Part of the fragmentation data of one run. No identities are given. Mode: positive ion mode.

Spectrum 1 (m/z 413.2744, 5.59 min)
413.2746 100
355.2696 3
401.7616 3
392.7585 2
401.2599 2
356.2740 2
411.2302 2
309.2647 2
392.2570 1
215.1831 1
145.1036 1
402.2633 1
147.1203 1
357.2773 1
393.2583 1
199.1537 1
337.2610 1
310.2695 1
159.1200 1
119.0884 1
161.1370 1
135.1189 1
311.2688 1
149.1351 1
201.1674 1
411.2802 1

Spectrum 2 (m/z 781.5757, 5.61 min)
373.2816 100
355.2707 79
391.2925 47
309.2642 44
374.2849 27
356.2739 21
337.2595 17
392.2958 13
310.2675 10
338.2630 5
375.2877 4
327.2751 3
357.2769 3
215.1839 2
319.2484 2
245.1588 2

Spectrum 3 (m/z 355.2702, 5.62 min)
309.2641 100
145.1043 80
355.2704 34
149.1356 31
199.1522 24
310.2680 19
213.1686 17
147.1195 15
159.1203 13
201.1675 10
227.1837 10
245.1595 9
337.2585 9
107.0880 9
185.1367 8
133.1042 8
146.1075 8
161.1362 8
109.1035 7
173.1368 7
215.1837 7
105.0722 6
119.0886 6
121.1034 6
131.0882 6
157.1042 6
171.1207 6
227.1477 5

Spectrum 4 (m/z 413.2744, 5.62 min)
413.2748 100
411.2592 3
355.2707 3
401.7623 3
392.7578 2
401.2610 2
392.2569 2
309.2645 1
356.2746 1
147.1194 1
145.1035 1
337.2591 1
215.1846 1
402.2622 1
161.1352 1
357.2766 1
311.2702 1
159.1203 1
393.2587 1
107.0876 1
133.1042 1
199.1523 1
213.1718 1
121.1030 1
175.1529 1
149.1340 1
310.2666 1

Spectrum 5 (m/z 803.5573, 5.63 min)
413.2745 100
414.2780 27
411.2590 18
412.2624 6
605.4078 5
605.9108 5
415.2810 4
410.2664 4
373.2812 4
431.2854 3
374.2846 3
392.2952 3
355.2700 3
391.2917 2
401.2615 2
410.7678 2
606.4113 2

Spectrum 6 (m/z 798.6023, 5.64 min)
413.2743 100
411.2587 71
391.2921 53
373.2811 44
355.2703 20
371.2654 20
412.2622 16
389.2765 16
392.2950 15
414.2775 13
374.2844 11
605.4084 9
309.2639 8
605.9099 7
410.2665 6
372.2689 6
604.4003 6
356.2739 6
406.3033 5
390.2794 5
409.2592 5
604.9020 4
337.2590 4
401.2619 4
410.7677 3
431.2843 3
418.2644 3
606.4120 2

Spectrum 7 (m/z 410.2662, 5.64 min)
309.2642 100
355.2702 72
145.1043 38
337.2598 29
373.2801 23
147.1195 23
310.2665 20
215.1843 20
326.2641 19
149.1355 19
356.2739 18
199.1520 17
201.1679 13
161.1365 13
213.1690 12
327.2717 12
159.1195 11
325.2599 10
372.2715 9
107.0877 9
319.2481 9
245.1575 8
109.1028 8
133.1044 8
121.1034 7
354.2591 7
400.2549 7
173.1363 6

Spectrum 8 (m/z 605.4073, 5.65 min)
426.2616 100
426.7634 56
409.2581 32
445.2340 26
427.2637 19
417.2566 17
409.7607 16
418.2635 15
400.2537 13
325.2595 12
371.2657 11
408.2503 10
417.7577 10
446.2377 8
418.7655 7
603.3932 7
400.7563 6
408.7519 6
427.7659 5
355.2692 5
463.2455 5
410.2641 5
353.2553 5
605.4036 5
419.2680 4
401.2606 4
326.2631 4
447.2470 3

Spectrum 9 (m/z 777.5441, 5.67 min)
371.2656 100
325.2591 31
372.2689 28
389.2764 18
353.2545 14
326.2626 7
373.2764 7
390.2798 5
354.2580 4
355.2694 3
335.2440 3
391.2899 2

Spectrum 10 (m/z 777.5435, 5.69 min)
371.2654 100
325.2589 32
372.2689 27
389.2763 16
353.2544 15
326.2627 8
373.2758 6
390.2799 5
354.2578 4
335.2438 4
355.2691 3

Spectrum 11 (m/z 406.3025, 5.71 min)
325.2588 100
371.2645 67
147.1198 58
353.2540 41
326.2628 28
145.1033 28
307.2480 22
335.2417 20
199.1511 18
372.2669 16
133.1040 15
161.1350 15
355.2683 13
159.1209 13
107.0886 13
213.1691 12
165.1303 11
211.1515 11
121.1027 10
173.1351 9
119.0875 9
105.0714 9
95.0875 9
171.1201 9
370.2832 8
354.2585 8
243.1434 8
201.1680 8

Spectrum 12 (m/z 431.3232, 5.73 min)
119.0877 100
135.0827 74
107.0878 24
133.0672 10
109.1027 9
411.2965 7
136.0859 7
395.3046 6
120.0911 6
429.2811 6
133.1033 6
147.1202 5
129.0565 5
431.3289 5
355.2691 5
145.1048 5
159.1206 5
429.2453 5
157.1043 5
171.1196 4
413.3153 4
135.1194 4
161.1352 4
269.1960 4
173.1362 4
111.0456 3
187.1512 3
147.0688 3

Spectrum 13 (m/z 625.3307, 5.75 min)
622.0400 100
625.3306 58
623.0427 26
437.2229 16
540.0157 11
211.0985 5
477.9978 4
438.2270 4
558.0279 4
476.0029 3
393.9767 2
227.1332 2
455.9952 2
541.0192 2

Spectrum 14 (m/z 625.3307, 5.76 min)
622.0403 100
625.3316 28
623.0430 26
540.0151 12
437.2230 9
477.9987 5
558.0265 4
476.0023 3
211.0988 3
393.9780 3
455.9956 3
415.9807 2
438.2258 2
413.9845 2
541.0185 2

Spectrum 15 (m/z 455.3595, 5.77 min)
191.1827 100
201.1676 82
189.1687 63
121.1036 63
119.0881 62
147.1196 58
203.1837 58
135.1194 55
133.1032 53
219.1781 53
149.1356 49
159.1201 45
109.1034 44
187.1530 44
161.1362 40
107.0881 39
149.0999 38
277.2209 37
145.1041 35
175.1516 35
95.0875 33
81.0722 30
123.1188 29
163.1526 28
137.1348 26
247.1757 26
163.1156 26
189.1321 25

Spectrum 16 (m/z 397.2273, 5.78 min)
397.2273 100
121.1031 35
147.1190 29
107.0870 27
133.1028 26
201.1535 25
135.1195 25
159.1196 24
247.0895 23
109.1028 23
165.0946 22
158.1215 21
119.0897 20
151.1177 19
123.0842 19
135.0845 19
149.1349 19
197.0824 19
140.1087 18
161.1374 17
369.2026 17
395.2973 17
394.2729 17
395.2583 16
95.0873 16
125.1009 16
395.2236 15
157.1064 15

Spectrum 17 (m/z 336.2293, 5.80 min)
336.2296 100
294.2490 33
259.1758 31
107.0881 17
195.1002 16
105.0716 13
133.1047 12
334.2117 12
121.1045 11
179.1099 11
247.0934 10
135.1188 10
147.1189 10
159.1212 10
94.0706 10
95.0517 10
109.1039 10
119.0890 9
152.0797 9
276.2366 9
95.0882 8
149.0625 8
176.0742 8
151.0806 8
145.1027 8
130.0701 8
334.2751 8
83.0874 7

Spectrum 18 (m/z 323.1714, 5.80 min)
176.0866 100
161.0628 70
151.0785 58
133.0675 50
177.0934 26
107.0509 17
189.0944 16
175.0783 14
105.0726 14
146.0748 13
147.0832 13
323.1711 12
171.0850 10
259.1739 10
202.1011 9
243.1082 8
159.0838 8
157.0679 8
162.0676 8
215.1090 8
201.0939 8
145.0668 7
267.1053 7
185.0993 7
281.1225 7
129.0726 6
188.0874 6
269.1237 6

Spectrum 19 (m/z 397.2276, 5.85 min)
397.2281 100
199.1506 16
121.1043 16
395.2479 14
353.2054 13
145.1041 13
135.1191 13
81.0718 12
107.0872 12
159.1198 12
137.0987 12
131.0887 12
93.0730 12
91.0565 12
381.2871 11
171.1173 10
173.1357 10
95.0869 10
211.1509 10
109.1029 10
197.1360 10
147.1221 10
157.1026 10
133.1013 9
119.0870 9
209.1223 9
185.1365 9
175.1544 8

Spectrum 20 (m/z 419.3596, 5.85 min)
417.2686 100
417.2354 94
383.3373 89
145.1045 84
147.1193 77
109.1031 75
255.2149 70
381.3240 61
95.0868 61
107.0882 55
161.1350 55
119.0872 54
133.1038 52
135.1196 52
173.1362 52
121.1035 52
201.1671 52
251.1859 50
175.1508 47
159.1194 46
399.3346 46
151.0779 45
213.1680 43
215.1838 42
169.1059 41
253.1996 39
405.3179 38
171.1168 38

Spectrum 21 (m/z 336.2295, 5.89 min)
336.2296 100
317.2517 51
294.2502 39
151.1152 35
289.2597 32
135.1204 32
150.0660 32
95.0863 31
107.0882 30
147.1203 27
131.0878 27
93.0694 26
121.1028 25
159.1178 25
165.1332 24
163.1179 24
109.0668 24
149.0606 24
109.1036 23
105.0730 23
316.2317 23
233.0784 22
208.1721 22
91.0562 20
145.1047 20
119.0868 19
95.0512 19
317.2249 19

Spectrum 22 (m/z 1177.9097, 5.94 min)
357.2874 100
358.2906 26
375.2982 19
785.6102 14
786.6138 7
339.2763 5
376.3017 5
359.2938 3
767.5991 3

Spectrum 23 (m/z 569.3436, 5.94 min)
372.1865 100
363.1815 94
357.2867 61
355.1834 57
363.6826 38
372.6894 37
149.0637 34
354.1770 31
364.1881 29
358.2913 28
355.6842 27
431.2571 26
328.1581 25
449.2679 24
447.2514 24
147.1212 23
105.0366 22
135.1207 21
300.1285 20
334.1061 20
149.1355 18
373.1909 17
467.2782 17
161.1377 15
364.6889 13
125.0997 13
450.2709 13
314.1438 13

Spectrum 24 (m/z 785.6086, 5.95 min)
357.2871 100
358.2905 27
355.2713 14
373.2825 8
339.2761 8
356.2747 5
337.2602 4
359.2936 3
375.2969 3
374.2856 3
215.1846 3
195.1424 3
321.2652 2

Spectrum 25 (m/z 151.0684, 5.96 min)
105.0375 100
95.0513 30
77.0407 24
149.0634 15
106.0407 13
96.0551 3
78.0441 3

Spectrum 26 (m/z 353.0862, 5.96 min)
337.2607 100
133.1042 71
147.1201 71
135.1196 65
121.1033 58
119.0876 56
107.0881 52
95.0879 50
215.1839 50
159.1206 48
213.1683 47
161.1364 47
145.1041 45
285.2279 44
109.1041 43
81.0722 37
319.2488 37
173.1364 36
247.1731 36
105.0725 35
229.1657 34
93.0724 34
149.1362 34
175.1517 29
201.1668 29
171.1211 27
185.1367 27
157.1049 27

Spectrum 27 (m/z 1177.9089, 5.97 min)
357.2870 100
358.2905 27
375.2981 16
785.6087 9
373.2819 6
339.2757 6
786.6126 5
376.3011 4
355.2712 4
359.2932 3
783.5931 2

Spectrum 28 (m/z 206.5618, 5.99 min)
197.0167 100
105.0347 97
179.0063 48
95.0533 21
160.9946 16
77.0401 10
168.9989 7
150.9876 6

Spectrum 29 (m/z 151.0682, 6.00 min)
105.0376 100
95.0512 32
77.0406 25
149.0629 14
106.0402 13
96.0542 3
78.0441 2

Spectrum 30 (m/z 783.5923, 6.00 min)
357.2875 100
355.2717 61
337.1127 48
358.2896 29
373.2795 24
201.1531 21
245.1443 21
227.1321 19
781.4528 18
471.3161 17
337.2583 17
397.3149 16
356.2736 15
371.2551 14
393.2654 14
415.3286 14
781.5006 13
411.2459 13
473.3326 13
374.2874 11
339.2671 10
467.2701 9
780.4292 9
468.3791 8
149.0626 8
483.2738 7
467.3046 7
469.2998 7

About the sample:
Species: Homo sapiens
Instrument: impact
Run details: extract: methanol-water (1:1); clinical group: healthy; material: feces; method: C18 reverse phase, positive ESI, Bruker Maxis Impact
Data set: SEED Grants - - Fecal
Tags: GNPS, SEED Grants, Metabolomics, Fecal
